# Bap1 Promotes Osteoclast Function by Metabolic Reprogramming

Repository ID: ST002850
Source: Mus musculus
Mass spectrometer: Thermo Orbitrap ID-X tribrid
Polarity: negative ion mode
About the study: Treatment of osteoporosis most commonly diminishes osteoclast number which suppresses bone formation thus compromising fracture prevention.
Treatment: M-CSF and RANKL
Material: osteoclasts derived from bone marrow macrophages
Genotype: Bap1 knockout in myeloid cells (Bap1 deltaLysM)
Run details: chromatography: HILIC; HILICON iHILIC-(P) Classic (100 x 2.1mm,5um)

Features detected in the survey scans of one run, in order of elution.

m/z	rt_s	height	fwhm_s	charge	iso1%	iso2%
601.011	538	3.0e3	8	-	-	-
327.346	538	2.4e3	33	-	-	-
327.844	538	2.2e3	19	-	-	-
414.071	538	1.9e3	10	-	-	-
228.205	538	1.8e3	21	-	-	-
402.996	538	1.6e3	8	-	-	-
113.055	538	1.3e3	72	-	-	-
278.930	538	1.2e3	34	-	-	-
89.024	540	3.3e4	62	-	-	-
93.009	540	3.3e4	17	-	-	-
100.986	540	1.8e4	11	-	-	-
116.072	540	9.3e3	10	-	-	-
176.961	540	7.6e3	149	-	-	-
98.967	540	4.1e3	55	-	-	-
358.906	540	2.9e3	101	-	-	-
570.845	540	2.5e3	50	-	-	-
218.031	540	2.2e3	10	-	-	-
398.076	540	2.1e3	8	-	-	-
196.867	540	1.7e3	29	-	-	-
242.176	540	1.6e3	33	-	-	-
122.044	540	1.5e3	40	-	-	-
410.859	540	1.4e3	88	-	-	-
174.961	542	5.6e3	54	-	-	-
156.950	542	4.7e3	67	-	-	-
256.947	542	3.5e3	179	-	-	-
93.019	542	3.2e3	19	-	-	-
325.847	542	1.8e3	31	-	-	-
98.956	542	1.8e3	71	-	-	-
256.902	542	1.8e3	27	-	-	-
296.882	542	1.5e3	42	-	-	-
174.965	542	1.4e3	10	-	-	-
116.928	544	2.4e4	29	-	-	-
130.087	544	2.2e4	44	-	-	-
194.906	544	2.2e4	17	-	-	-
370.056	544	1.3e4	10	1	15	-
326.845	544	6.4e3	31	-	-	-
526.883	544	5.2e3	71	-	-	-
497.065	544	4.0e3	10	-	-	-
170.997	544	3.6e3	124	-	-	-
117.929	544	3.0e3	86	-	-	-
269.034	544	1.6e3	13	-	-	-
232.925	544	1.3e3	73	-	-	-
149.044	544	1.2e3	48	-	-	-
121.041	546	1.9e4	13	-	-	-
96.977	546	6.0e3	21	-	-	-
521.984	546	4.3e3	8	-	-	-
316.860	546	1.9e3	17	-	-	-
612.760	548	2.0e3	19	-	-	-
88.004	550	8.6e3	38	-	-	-
93.019	550	3.9e3	10	-	-	-
326.347	550	1.7e3	57	-	-	-
112.937	552	1.7e4	12	-	-	-
126.905	552	9.2e3	40	-	-	-
78.959	552	7.9e3	25	-	-	-
121.030	552	6.8e3	8	-	-	-
133.052	552	1.8e3	21	-	-	-
207.015	552	1.7e3	35	-	-	-
305.875	552	1.6e3	21	-	-	-
91.030	553	1.5e4	12	-	-	-
101.024	553	1.5e4	27	1	8	-
255.228	553	3.6e3	13	-	-	-
338.989	553	3.2e3	12	-	-	-
174.963	553	2.4e3	15	-	-	-
204.015	553	2.4e3	8	-	-	-
594.794	553	1.7e3	38	-	-	-
143.046	553	1.2e3	130	-	-	-
130.087	555	1.8e4	10	-	-	-
95.980	555	9.3e3	19	-	-	-
156.951	555	3.3e3	33	-	-	-
390.878	555	1.4e3	82	-	-	-
91.030	557	1.6e4	21	-	-	-
91.040	557	1.3e4	12	-	-	-
661.581	557	2.0e3	8	-	-	-
201.136	557	2.0e3	11	-	-	-
96.960	559	3.5e4	84	-	-	-
128.035	559	3.4e4	50	-	-	-
175.960	559	6.5e3	120	-	-	-
174.988	559	4.8e3	10	-	-	-
147.030	559	3.1e3	13	-	-	-
270.926	559	2.2e3	59	-	-	-
435.045	559	1.6e3	10	-	-	-
592.826	559	1.3e3	21	-	-	-
112.052	561	2.4e4	17	-	-	-
121.041	561	1.9e4	44	-	-	-
105.936	561	6.9e3	40	-	-	-
100.040	561	6.0e3	69	-	-	-
129.056	561	5.5e3	42	-	-	-
548.867	561	5.5e3	48	-	-	-
209.009	561	2.7e3	11	-	-	-
199.957	561	1.9e3	168	-	-	-
151.040	561	1.5e3	54	-	-	-
115.062	561	1.2e3	29	-	-	-
260.920	561	1.2e3	88	-	-	-
194.906	563	2.1e4	15	-	-	-
100.986	563	1.6e4	10	-	-	-
116.035	563	1.5e4	40	-	-	-
312.901	563	4.6e3	48	-	-	-
294.890	563	3.5e3	78	-	-	-
414.859	563	2.9e3	31	-	-	-
356.908	563	2.0e3	48	-	-	-
630.061	563	1.9e3	12	2	59	-
294.916	563	1.5e3	74	-	-	-
351.924	563	1.4e3	15	-	-	-
661.089	565	1.6e3	11	-	-	-
746.816	565	1.3e3	61	-	-	-
99.020	567	2.2e4	33	-	-	-
630.065	567	2.7e3	10	-	-	-
100.986	569	1.7e4	8	-	-	-
130.041	569	3.0e3	67	-	-	-
235.923	569	2.5e3	86	-	-	-
572.813	569	2.0e3	88	-	-	-
223.987	569	1.6e3	8	-	-	-
311.169	569	1.3e3	15	-	-	-
91.040	571	1.4e4	19	-	-	-
252.934	571	8.4e3	130	-	-	-
114.936	571	5.5e3	92	-	-	-
392.877	571	4.5e3	48	-	-	-
330.911	571	3.9e3	92	-	-	-
144.020	571	1.4e3	165	-	-	-
194.906	573	2.5e4	15	-	-	-
116.928	573	2.0e4	19	-	-	-
372.903	573	1.7e4	84	-	-	-
96.977	573	6.1e3	25	-	-	-
570.850	573	4.0e3	99	-	-	-
272.883	573	2.4e3	25	-	-	-
153.067	573	1.7e3	63	-	-	-
192.911	573	1.5e3	99	-	-	-
135.050	573	1.4e3	187	-	-	-
184.061	573	1.2e3	88	-	-	-
105.936	575	8.3e3	19	-	-	-
111.020	575	8.3e3	8	-	-	-
195.906	575	4.3e3	56	-	-	-
237.908	575	1.7e3	12	-	-	-
133.052	575	1.6e3	27	-	-	-
135.971	575	1.5e3	75	-	-	-
86.975	578	8.7e3	48	-	-	-
94.983	578	2.0e3	15	-	-	-
592.831	578	2.0e3	15	-	-	-
548.869	580	6.5e3	48	-	-	-
124.007	580	4.1e3	8	-	-	-
147.030	580	3.5e3	29	-	-	-
135.945	580	2.0e3	30	-	-	-
241.003	580	1.2e3	21	-	-	-
73.029	582	4.8e3	264	-	-	-
128.035	584	3.4e4	25	-	-	-
100.986	584	1.5e4	10	-	-	-
174.938	584	1.4e3	88	-	-	-
130.087	586	2.2e4	13	-	-	-
88.004	586	8.9e3	13	-	-	-
526.887	586	5.1e3	23	-	-	-
144.045	586	2.3e3	67	-	-	-
103.999	586	1.9e3	126	-	-	-
358.838	588	1.5e3	42	-	-	-
112.004	588	1.4e3	23	-	-	-
336.869	588	1.3e3	10	-	-	-
154.942	588	1.2e3	94	-	-	-
101.024	590	1.6e4	25	-	-	-
327.840	590	5.7e3	29	2	33	-
78.959	590	5.6e3	28	-	-	-
196.976	590	5.6e3	8	-	-	-
317.860	590	2.6e3	84	-	-	-
320.062	590	1.8e3	15	-	-	-
83.025	592	3.8e4	201	-	-	-
91.040	592	1.7e4	32	-	-	-
155.002	592	1.2e4	116	-	-	-
115.051	592	1.2e4	55	-	-	-
93.019	592	4.5e3	42	-	-	-
173.495	592	4.3e3	42	-	-	-
414.860	592	2.2e3	23	-	-	-
372.890	592	2.2e3	99	-	-	-
178.915	592	1.8e3	30	-	-	-
103.004	592	1.5e3	151	-	-	-
156.952	592	1.3e3	9	-	-	-
72.993	592	1.3e3	63	-	-	-
89.024	594	3.5e4	53	-	-	-
134.047	594	1.8e4	29	-	-	-
336.845	594	2.6e3	17	-	-	-
141.067	594	1.5e3	103	-	-	-
230.914	594	1.2e3	26	-	-	-
128.094	596	2.6e3	19	-	-	-
112.052	597	1.9e4	13	-	-	-
116.035	599	1.5e4	19	1	7	-
116.072	599	1.1e4	40	-	-	-
92.025	599	6.0e3	183	-	-	-
159.114	599	1.6e3	11	-	-	-
121.041	601	1.7e4	11	-	-	-
117.019	601	9.0e3	95	-	-	-
93.019	601	4.2e3	13	-	-	-
147.030	601	3.6e3	9	-	-	-
256.906	601	2.9e3	59	-	-	-
133.052	601	2.0e3	28	-	-	-
84.028	601	1.3e3	25	-	-	-
88.004	603	8.2e3	23	-	-	-
171.031	603	1.4e3	155	-	-	-
278.930	603	1.3e3	124	-	-	-
116.928	605	1.9e4	40	-	-	-
111.020	605	9.0e3	32	-	-	-
374.878	605	1.9e3	32	-	-	-
278.887	605	1.3e3	61	-	-	-
91.040	607	1.7e4	23	-	-	-
